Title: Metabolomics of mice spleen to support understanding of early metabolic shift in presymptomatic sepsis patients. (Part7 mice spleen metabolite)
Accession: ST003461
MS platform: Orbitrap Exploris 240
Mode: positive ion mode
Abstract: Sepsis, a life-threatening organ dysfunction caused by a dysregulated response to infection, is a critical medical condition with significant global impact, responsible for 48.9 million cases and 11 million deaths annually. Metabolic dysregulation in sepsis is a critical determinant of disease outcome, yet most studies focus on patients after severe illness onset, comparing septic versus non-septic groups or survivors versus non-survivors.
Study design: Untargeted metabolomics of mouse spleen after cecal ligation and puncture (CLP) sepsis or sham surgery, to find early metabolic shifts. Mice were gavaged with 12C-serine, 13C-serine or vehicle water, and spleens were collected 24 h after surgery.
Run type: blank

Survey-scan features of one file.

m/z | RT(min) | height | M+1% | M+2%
132.958 | 0.08 | 2.6e6 | 2 | 2
150.969 | 0.09 | 1.1e6 | - | -
117.959 | 0.11 | 1.1e6 | - | -
159.013 | 0.30 | 7.4e5 | 3 | 9
431.819 | 0.36 | 4.3e5 | 20 | -
117.959 | 0.37 | 1.4e6 | - | -
89.964 | 0.45 | 4.7e5 | - | -
89.964 | 0.51 | 5.5e5 | - | -
118.086 | 0.56 | 9.0e5 | - | -
118.086 | 0.68 | 8.5e5 | - | -
89.964 | 0.70 | 6.8e5 | - | -
117.959 | 0.85 | 1.7e6 | - | -
89.964 | 0.87 | 7.3e5 | - | -
117.959 | 0.91 | 1.5e6 | - | -
203.223 | 0.91 | 9.4e5 | 11 | -
118.086 | 0.96 | 8.1e5 | - | -
117.959 | 1.00 | 1.5e6 | - | -
134.003 | 1.00 | 9.6e5 | - | -
106.008 | 1.00 | 7.1e5 | - | -
84.960 | 1.01 | 9.2e5 | - | -
119.959 | 1.02 | 5.0e5 | - | -
89.964 | 1.06 | 7.1e5 | - | -
89.964 | 1.12 | 8.3e5 | 3 | -
106.086 | 1.22 | 9.1e5 | - | -
153.092 | 1.22 | 6.9e5 | - | -
148.097 | 1.29 | 6.7e5 | - | -
130.086 | 1.29 | 5.3e5 | 6 | -
118.086 | 1.34 | 1.1e6 | - | -
117.959 | 1.37 | 1.7e6 | - | -
171.169 | 1.39 | 4.2e8 | 7 | 1
170.163 | 1.39 | 5.2e6 | - | -
69.137 | 1.39 | 1.5e6 | - | -
172.167 | 1.39 | 1.0e6 | - | -
111.148 | 1.39 | 7.0e5 | - | -
341.331 | 1.39 | 6.9e5 | - | -
118.086 | 1.44 | 1.1e6 | - | -
69.045 | 1.52 | 5.1e5 | - | -
89.964 | 1.54 | 7.6e5 | - | -
164.092 | 1.55 | 9.3e5 | - | -
162.956 | 1.55 | 6.0e5 | - | -
462.825 | 1.55 | 5.1e5 | 18 | 15
118.086 | 1.70 | 1.0e6 | - | -
74.096 | 1.76 | 1.2e6 | 7 | -
117.959 | 1.78 | 1.5e6 | - | -
89.964 | 1.78 | 7.1e5 | - | -
80.049 | 1.88 | 1.3e6 | 6 | -
222.112 | 1.88 | 1.1e6 | 14 | 5
224.128 | 1.91 | 8.2e6 | 13 | 1
89.964 | 2.17 | 6.8e5 | - | -
117.959 | 2.45 | 1.7e6 | 1 | -
89.964 | 2.45 | 8.0e5 | - | -
117.959 | 2.92 | 1.6e6 | - | -
117.959 | 3.01 | 1.5e6 | - | -
89.964 | 3.01 | 7.4e5 | - | -
117.959 | 3.20 | 1.5e6 | - | -
117.959 | 3.45 | 1.8e6 | 3 | -
89.964 | 3.45 | 8.2e5 | - | -
135.969 | 3.60 | 4.5e5 | 2 | -
117.959 | 3.86 | 1.8e6 | - | -
89.964 | 3.86 | 8.7e5 | - | -
96.159 | 4.01 | 5.0e6 | 6 | -
142.165 | 4.03 | 1.0e7 | 6 | 1
242.089 | 4.03 | 4.4e5 | 6 | 13
141.158 | 4.04 | 1.4e6 | - | -
95.153 | 4.04 | 7.6e5 | 6 | -
117.959 | 4.28 | 1.5e6 | - | -
118.086 | 4.31 | 1.3e6 | 6 | -
69.045 | 4.32 | 6.3e5 | 4 | -
117.959 | 4.33 | 1.7e6 | - | -
222.112 | 4.34 | 9.8e6 | 12 | -
80.049 | 4.34 | 3.4e6 | - | -
80.049 | 4.36 | 3.8e6 | 5 | -
74.096 | 4.36 | 7.6e5 | 3 | -
224.128 | 4.39 | 4.4e7 | 13 | 1
167.091 | 4.43 | 1.1e6 | 7 | -
152.107 | 4.43 | 8.2e5 | 11 | -
189.073 | 4.44 | 7.1e5 | 8 | -
146.118 | 4.44 | 6.8e5 | 8 | -
89.964 | 4.47 | 4.5e5 | - | -
117.959 | 4.62 | 1.2e6 | - | -
118.086 | 4.69 | 1.1e6 | - | -
194.117 | 4.79 | 9.2e6 | 11 | -
252.159 | 4.89 | 1.1e6 | 16 | -
117.959 | 4.94 | 9.7e5 | - | -
291.672 | 4.96 | 6.4e5 | 31 | -
132.958 | 5.03 | 9.3e5 | - | -
150.969 | 5.04 | 5.5e5 | - | -
223.117 | 5.11 | 1.1e6 | 12 | -
118.086 | 5.12 | 1.1e6 | - | -
150.969 | 5.13 | 5.6e5 | - | -
151.096 | 5.17 | 1.3e6 | 7 | -
89.060 | 5.17 | 4.9e5 | 4 | -
118.086 | 5.22 | 1.0e6 | - | -
208.133 | 5.24 | 1.3e6 | 12 | -
151.096 | 5.25 | 1.1e6 | - | -
117.959 | 5.30 | 8.9e5 | - | -
245.100 | 5.31 | 4.8e5 | 10 | -
118.086 | 5.33 | 1.1e6 | - | -
192.138 | 5.34 | 9.9e5 | 13 | -
132.958 | 5.35 | 1.0e6 | - | -
